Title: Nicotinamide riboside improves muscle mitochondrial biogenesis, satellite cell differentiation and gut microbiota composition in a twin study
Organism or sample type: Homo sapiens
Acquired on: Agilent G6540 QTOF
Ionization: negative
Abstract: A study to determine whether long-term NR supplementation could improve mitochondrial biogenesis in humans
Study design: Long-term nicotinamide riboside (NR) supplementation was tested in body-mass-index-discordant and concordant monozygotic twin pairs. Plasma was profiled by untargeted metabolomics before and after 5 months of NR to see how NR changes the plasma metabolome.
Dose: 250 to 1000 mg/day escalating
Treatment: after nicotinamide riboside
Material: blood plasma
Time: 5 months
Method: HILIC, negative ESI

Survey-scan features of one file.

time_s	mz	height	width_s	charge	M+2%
686	871.012	9.5e2	7	-	-
686	839.005	9.3e2	40	-	-
686	923.009	8.9e2	18	-	-
686	899.007	8.7e2	26	-	-
686	588.995	8.5e2	4	-	-
687	669.003	1.2e3	31	-	-
687	757.003	1.1e3	11	-	-
687	783.011	9.5e2	4	-	-
687	863.006	9.0e2	12	-	-
687	955.001	8.7e2	18	-	-
687	286.986	8.3e2	11	-	-
687	260.995	8.2e2	9	-	-
687	949.007	8.1e2	33	-	-
687	773.001	1.2e3	13	-	-
687	354.993	1.2e3	13	-	-
687	587.000	1.2e3	64	-	-
687	720.998	1.1e3	24	-	-
687	697.003	1.1e3	43	-	-
687	650.994	1.0e3	6	-	-
687	113.989	9.4e2	49	-	-
687	931.007	9.0e2	15	-	-
687	1043.011	8.3e2	10	-	-
688	594.998	1.1e3	9	-	-
688	478.994	1.1e3	5	-	-
688	827.010	8.6e2	10	-	-
688	816.998	8.4e2	4	-	-
689	442.999	1.1e3	5	-	-
689	528.991	1.0e3	4	-	-
689	365.001	9.7e2	6	-	-
689	330.992	9.4e2	7	-	-
689	877.008	8.9e2	13	-	-
689	995.005	8.1e2	42	-	-
689	699.001	1.3e3	63	1	-
689	776.994	1.0e3	4	-	-
689	889.015	9.8e2	10	-	-
689	807.000	9.8e2	12	-	-
689	879.008	8.3e2	15	-	-
690	332.999	1.2e3	15	-	-
690	734.998	1.2e3	9	-	-
690	648.996	1.2e3	5	-	-
690	574.998	1.2e3	72	-	-
690	767.003	1.1e3	46	-	-
690	724.994	8.8e2	9	-	-
690	252.987	8.4e2	7	-	-
691	576.999	1.2e3	15	-	-
691	398.997	1.1e3	8	-	-
691	633.007	1.1e3	6	-	-
691	588.989	1.0e3	8	-	-
691	801.003	9.4e2	31	-	-
691	328.990	8.9e2	9	-	-
691	941.011	8.8e2	12	-	-
691	893.005	8.3e2	32	-	-
691	162.997	8.3e2	5	-	-
691	752.998	8.2e2	4	-	-
691	687.001	1.2e3	59	-	-
691	442.992	1.2e3	12	-	-
691	446.996	1.1e3	32	-	-
691	722.994	1.1e3	6	-	-
691	689.005	1.1e3	7	-	-
691	334.989	1.0e3	10	-	-
691	362.996	1.0e3	10	-	-
691	212.995	9.8e2	17	-	-
691	366.997	9.5e2	12	-	-
691	747.001	9.3e2	31	-	-
691	929.003	9.2e2	15	-	-
691	224.997	8.1e2	7	-	-
692	621.004	1.2e3	7	-	-
692	666.999	1.1e3	38	-	-
692	576.994	1.1e3	13	-	-
692	582.996	1.1e3	7	-	-
692	823.008	1.0e3	18	-	-
692	834.996	1.0e3	15	-	-
692	572.992	1.0e3	5	-	-
692	238.994	8.3e2	4	-	-
693	526.997	1.3e3	56	-	-
693	518.996	1.2e3	13	-	-
693	364.993	9.1e2	5	-	-
693	290.988	8.4e2	4	-	-
693	911.004	8.2e2	23	-	-
693	901.006	8.2e2	26	-	-
694	606.999	1.2e3	56	-	-
694	462.995	1.1e3	3	-	-
694	278.989	1.1e3	20	-	-
694	859.006	9.5e2	32	-	-
694	556.991	9.3e2	3	-	-
694	1017.015	8.0e2	39	-	-
694	553.001	1.2e3	6	-	-
694	771.004	1.1e3	48	-	-
694	192.991	1.1e3	21	-	-
694	629.002	1.1e3	32	-	-
694	609.000	1.1e3	42	-	-
694	737.004	1.1e3	72	-	-
694	488.995	1.1e3	4	-	-
694	741.003	1.0e3	74	-	-
695	683.007	1.1e3	9	-	-
695	426.994	1.0e3	7	-	-
695	989.014	9.0e2	15	-	-
695	871.002	8.8e2	16	-	-
695	985.008	7.9e2	25	-	-
695	524.996	1.2e3	31	-	-
695	755.005	9.7e2	18	-	-
695	590.990	9.6e2	3	-	-
696	729.003	1.3e3	67	-	-
696	532.994	1.2e3	11	-	-
696	316.995	1.1e3	7	-	-
696	819.002	9.1e2	12	-	-
696	291.007	8.2e2	9	-	-
697	448.998	1.2e3	12	-	-
697	563.000	1.2e3	44	-	-
697	613.000	1.1e3	31	-	-
697	753.003	1.1e3	8	-	-
697	869.014	8.5e2	4	-	-
697	623.000	1.2e3	12	-	-
697	625.004	1.2e3	7	-	-
697	669.001	1.1e3	34	-	-
697	627.007	1.1e3	4	1	-
697	478.994	1.1e3	5	-	-
697	887.003	1.0e3	26	-	-
697	650.997	1.0e3	4	-	-
697	330.994	9.3e2	6	-	-
697	889.005	8.4e2	15	-	-
698	340.995	1.2e3	7	-	-
698	631.007	1.1e3	12	-	-
698	405.002	8.5e2	7	-	-
698	943.001	8.4e2	40	-	-
698	847.006	1.1e3	40	-	-
698	749.003	1.1e3	52	-	-
698	510.991	1.0e3	7	-	-
698	758.997	9.9e2	5	-	-
698	236.981	9.7e2	9	-	-
698	735.009	9.4e2	10	-	-
699	833.007	1.1e3	44	-	-
699	498.993	1.1e3	12	-	-
699	302.991	1.1e3	7	-	-
699	412.995	1.1e3	15	-	-
699	476.998	1.1e3	10	-	-
699	883.007	1.0e3	34	-	-
699	312.994	9.7e2	6	-	-
699	560.994	9.4e2	9	-	-
700	378.994	1.2e3	16	-	-
700	519.000	1.1e3	9	-	-
700	368.990	1.1e3	9	-	-
700	475.000	1.0e3	7	-	-
700	777.005	9.2e2	19	-	-
700	286.976	8.6e2	5	-	-
700	651.004	1.3e3	41	-	-
700	320.997	1.2e3	22	-	-
700	404.994	1.1e3	12	-	-
700	701.008	1.0e3	11	-	-
700	366.991	1.0e3	6	-	-
701	620.996	1.1e3	32	-	-
701	304.992	1.1e3	6	-	-
701	725.006	1.1e3	13	-	-
701	793.003	1.1e3	23	-	-
701	572.998	1.1e3	17	-	-
702	288.993	1.1e3	14	-	-
702	616.999	1.2e3	38	-	-
702	476.990	1.1e3	9	-	-
702	240.990	1.1e3	16	-	-
702	979.004	8.0e2	12	-	-
703	689.001	1.1e3	24	-	-
703	634.991	1.1e3	9	-	-
703	786.999	1.1e3	6	-	-
703	642.997	1.0e3	9	-	-
703	837.005	9.9e2	15	-	-
703	831.004	9.6e2	55	-	-
703	330.993	9.5e2	10	-	-
703	291.004	8.3e2	6	-	-
703	771.011	1.2e3	7	-	-
703	855.001	8.2e2	9	-	-
703	913.007	8.2e2	50	-	-
704	334.992	1.3e3	20	-	-
704	352.993	1.2e3	22	-	-
704	815.006	9.8e2	66	-	-
704	857.004	9.7e2	35	-	-
704	467.001	8.8e2	4	-	-
705	667.003	1.1e3	13	-	-
705	652.998	1.0e3	31	-	-
705	751.004	1.0e3	38	-	-
705	692.999	9.5e2	6	-	-
705	975.009	9.4e2	37	-	-
705	829.001	9.2e2	18	-	-
705	835.007	9.2e2	25	-	-
705	877.015	8.1e2	12	-	-
705	581.000	1.1e3	14	-	-
705	845.002	9.1e2	10	-	-
705	364.995	8.8e2	7	-	-
705	247.001	8.3e2	6	-	-
706	761.004	1.1e3	27	-	-
706	791.000	1.1e3	21	-	-
706	779.003	1.0e3	39	-	-
706	710.998	9.4e2	18	1	-
706	320.996	1.1e3	18	-	-
706	290.995	9.5e2	5	-	-
706	773.003	9.1e2	13	-	-
706	280.989	8.6e2	18	-	-
706	915.007	8.1e2	37	-	-
707	332.997	1.2e3	29	-	-
707	402.995	1.2e3	15	-	-
707	321.000	1.0e3	7	-	-
